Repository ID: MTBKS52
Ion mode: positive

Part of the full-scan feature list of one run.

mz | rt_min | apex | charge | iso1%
159.964 | 5.48 | 8.6e0 | - | -
145.936 | 5.49 | 1.1e1 | - | -
208.952 | 5.49 | 6.1e0 | - | -
518.162 | 5.51 | 3.0e0 | - | -
186.963 | 5.52 | 3.7e1 | - | -
745.222 | 5.52 | 2.7e1 | - | -
115.968 | 5.52 | 1.6e1 | - | -
712.187 | 5.53 | 4.1e0 | - | -
154.991 | 5.54 | 1.7e1 | - | -
139.994 | 5.54 | 1.0e1 | - | -
715.196 | 5.55 | 2.3e1 | - | -
802.251 | 5.55 | 2.3e1 | - | -
111.517 | 5.55 | 6.1e0 | - | -
141.961 | 5.57 | 3.4e1 | - | -
557.172 | 5.57 | 3.3e1 | - | -
100.505 | 5.59 | 7.1e0 | - | -
158.012 | 5.61 | 1.6e1 | - | -
182.980 | 5.61 | 8.1e0 | - | -
142.989 | 5.61 | 7.1e0 | - | -
867.244 | 5.61 | 3.0e0 | - | -
641.139 | 5.62 | 3.4e0 | - | -
493.147 | 5.63 | 2.6e1 | - | -
154.996 | 5.64 | 1.4e1 | - | -
112.016 | 5.65 | 2.0e1 | - | -
140.956 | 5.66 | 7.1e0 | - | -
156.966 | 5.67 | 9.1e0 | - | -
111.518 | 5.67 | 6.1e0 | - | -
171.992 | 5.67 | 1.0e1 | - | -
236.171 | 5.67 | 8.1e0 | - | -
859.180 | 5.67 | 7.1e0 | - | -
149.955 | 5.67 | 6.1e0 | - | -
625.187 | 5.67 | 3.0e0 | - | -
112.021 | 5.68 | 1.9e1 | - | -
201.013 | 5.68 | 4.1e0 | - | -
169.985 | 5.69 | 1.5e1 | - | -
117.939 | 5.69 | 6.1e0 | - | -
112.967 | 5.70 | 1.3e1 | - | -
639.209 | 5.70 | 2.0e0 | - | -
741.211 | 5.71 | 2.7e1 | - | -
130.011 | 5.71 | 6.1e0 | - | -
769.275 | 5.72 | 5.1e0 | - | -
102.504 | 5.72 | 4.1e0 | - | -
772.246 | 5.74 | 2.3e1 | - | -
549.128 | 5.74 | 9.1e0 | - | -
207.070 | 5.74 | 3.0e0 | - | -
149.026 | 5.74 | 3.0e0 | - | -
331.086 | 5.75 | 2.1e1 | - | -
171.996 | 5.75 | 1.3e1 | - | -
114.976 | 5.76 | 1.0e1 | - | -
241.887 | 5.76 | 8.1e0 | - | -
111.523 | 5.76 | 7.1e0 | - | -
156.968 | 5.77 | 1.2e1 | - | -
467.072 | 5.77 | 8.1e0 | - | -
100.511 | 5.78 | 1.5e1 | - | -
112.959 | 5.78 | 1.1e1 | - | -
149.959 | 5.79 | 8.1e0 | - | -
579.143 | 5.80 | 3.7e1 | - | -
158.003 | 5.81 | 1.6e1 | - | -
145.945 | 5.81 | 1.1e1 | - | -
143.049 | 5.82 | 4.6e0 | - | -
110.020 | 5.83 | 1.9e1 | - | -
102.014 | 5.85 | 6.7e0 | - | -
112.018 | 5.88 | 2.3e1 | - | -
169.981 | 5.88 | 1.4e1 | - | -
1544.218 | 5.88 | 1.3e1 | - | -
775.221 | 5.88 | 1.2e1 | - | -
1548.745 | 5.88 | 1.0e1 | - | -
139.042 | 5.89 | 2.4e1 | - | -
233.990 | 5.89 | 2.3e1 | - | -
1572.175 | 5.89 | 6.1e0 | - | -
237.960 | 5.90 | 2.6e1 | - | -
114.978 | 5.90 | 1.0e1 | - | -
139.990 | 5.91 | 1.4e1 | - | -
171.998 | 5.92 | 1.4e1 | - | -
130.015 | 5.94 | 9.1e0 | - | -
1136.880 | 5.94 | 8.1e0 | - | -
111.985 | 5.94 | 1.9e1 | - | -
154.996 | 5.94 | 1.5e1 | - | -
102.091 | 5.94 | 4.1e0 | - | -
1278.948 | 5.95 | 9.1e0 | - | -
112.960 | 5.97 | 1.3e1 | - | -
143.040 | 5.97 | 3.0e0 | - | -
110.021 | 5.98 | 1.5e1 | - | -
112.020 | 5.99 | 2.1e1 | - | -
102.129 | 5.99 | 4.1e0 | - | -
211.142 | 6.00 | 1.4e1 | - | -
169.981 | 6.00 | 1.6e1 | - | -
102.013 | 6.01 | 7.5e0 | - | -
631.160 | 6.05 | 9.1e0 | - | -
141.960 | 6.05 | 3.5e1 | - | -
775.220 | 6.05 | 2.6e1 | - | -
100.511 | 6.05 | 1.2e1 | - | -
129.961 | 6.06 | 5.1e0 | - | -
776.213 | 6.07 | 1.3e1 | - | -
331.083 | 6.09 | 2.0e1 | - | -
527.176 | 6.10 | 1.1e1 | - | -
141.965 | 6.11 | 3.9e1 | - | -
671.214 | 6.11 | 1.7e1 | - | -
171.996 | 6.12 | 1.3e1 | - | -
114.973 | 6.13 | 9.1e0 | - | -
113.013 | 6.13 | 4.1e0 | - | -
158.005 | 6.17 | 1.7e1 | - | -
100.510 | 6.17 | 1.2e1 | - | -
112.016 | 6.22 | 2.8e1 | - | -
184.977 | 6.22 | 8.3e0 | - | -
125.967 | 6.22 | 4.1e0 | - | -
124.968 | 6.22 | 3.0e0 | - | -
659.195 | 6.22 | 1.3e1 | - | -
112.020 | 6.23 | 2.3e1 | - | -
182.979 | 6.24 | 1.2e1 | - | -
117.952 | 6.24 | 1.1e1 | - | -
115.082 | 6.26 | 7.0e0 | - | -
130.006 | 6.26 | 6.1e0 | - | -
102.012 | 6.26 | 6.1e0 | - | -
480.142 | 6.27 | 5.1e0 | - | -
159.964 | 6.27 | 1.4e1 | - | -
111.520 | 6.27 | 8.1e0 | - | -
100.508 | 6.30 | 1.3e1 | - | -
117.933 | 6.32 | 5.1e0 | - | -
113.013 | 6.32 | 5.1e0 | - | -
143.967 | 6.33 | 1.2e1 | - | -
129.963 | 6.33 | 5.1e0 | - | -
110.021 | 6.33 | 2.3e1 | - | -
613.175 | 6.33 | 8.1e0 | - | -
159.972 | 6.34 | 1.1e1 | - | -
669.179 | 6.35 | 2.3e1 | - | -
117.960 | 6.35 | 8.1e0 | - | -
117.941 | 6.36 | 1.2e1 | - | -
143.959 | 6.36 | 8.1e0 | - | -
149.960 | 6.37 | 7.1e0 | - | -
159.967 | 6.38 | 1.5e1 | - | -
282.233 | 6.38 | 4.1e0 | - | -
874.178 | 6.38 | 3.3e1 | - | -
112.017 | 6.39 | 2.3e1 | - | -
547.287 | 6.39 | 1.9e1 | - | -
100.510 | 6.39 | 1.8e1 | - | -
201.011 | 6.39 | 5.1e0 | - | -
110.017 | 6.40 | 2.1e1 | - | -
548.297 | 6.40 | 1.0e1 | - | -
137.990 | 6.42 | 5.1e0 | - | -
137.963 | 6.42 | 3.0e0 | - | -
156.971 | 6.43 | 1.3e1 | - | -
479.132 | 6.43 | 8.0e0 | - | -
111.518 | 6.44 | 8.1e0 | - | -
138.982 | 6.44 | 3.0e0 | - | -
729.219 | 6.45 | 1.4e1 | - | -
117.965 | 6.45 | 9.1e0 | - | -
419.103 | 6.46 | 3.1e1 | - | -
143.044 | 6.46 | 6.1e0 | - | -
147.971 | 6.46 | 5.1e0 | - | -
169.975 | 6.48 | 1.2e1 | - | -
258.899 | 6.48 | 1.0e1 | - | -
153.015 | 6.48 | 3.0e0 | - | -
112.017 | 6.49 | 2.4e1 | - | -
140.996 | 6.49 | 6.1e0 | - | -
115.968 | 6.49 | 1.5e1 | - | -
729.202 | 6.49 | 1.2e1 | - | -
131.971 | 6.50 | 5.1e0 | - | -
101.049 | 6.50 | 2.0e0 | - | -
137.994 | 6.51 | 6.1e0 | - | -
102.015 | 6.54 | 6.7e0 | - | -
158.007 | 6.55 | 1.9e1 | - | -
159.965 | 6.55 | 1.1e1 | - | -
114.972 | 6.55 | 9.1e0 | - | -
102.034 | 6.55 | 4.1e0 | - | -
148.971 | 6.55 | 3.0e0 | - | -
154.992 | 6.56 | 1.5e1 | - | -
100.514 | 6.56 | 1.0e1 | - | -
111.083 | 6.56 | 4.1e0 | - | -
101.015 | 6.56 | 3.0e0 | - | -
258.883 | 6.58 | 6.0e0 | - | -
110.516 | 6.58 | 5.1e0 | - | -
129.954 | 6.58 | 4.1e0 | - | -
117.940 | 6.59 | 7.8e0 | - | -
549.316 | 6.60 | 2.3e1 | - | -
169.984 | 6.60 | 1.7e1 | - | -
100.013 | 6.60 | 6.1e0 | - | -
171.997 | 6.60 | 1.6e1 | - | -
113.018 | 6.61 | 9.1e0 | - | -
109.025 | 6.61 | 4.1e0 | - | -
100.507 | 6.62 | 1.1e1 | - | -
139.993 | 6.62 | 1.1e1 | - | -
567.320 | 6.62 | 9.1e0 | - | -
158.008 | 6.63 | 1.4e1 | - | -
112.018 | 6.64 | 2.8e1 | - | -
114.974 | 6.65 | 1.1e1 | - | -
149.955 | 6.65 | 7.1e0 | - | -
111.987 | 6.66 | 2.0e1 | - | -
156.977 | 6.66 | 1.9e1 | - | -
184.983 | 6.66 | 9.3e0 | - | -
112.519 | 6.66 | 8.8e0 | - | -
102.019 | 6.66 | 8.1e0 | - | -
304.888 | 6.66 | 3.0e0 | - | -
130.006 | 6.67 | 7.1e0 | - | -
100.512 | 6.68 | 1.5e1 | - | -
111.520 | 6.70 | 1.2e1 | - | -
100.018 | 6.70 | 4.2e0 | - | -
195.918 | 6.71 | 5.1e0 | - | -
112.514 | 6.71 | 4.1e0 | - | -
112.960 | 6.74 | 1.9e1 | - | -
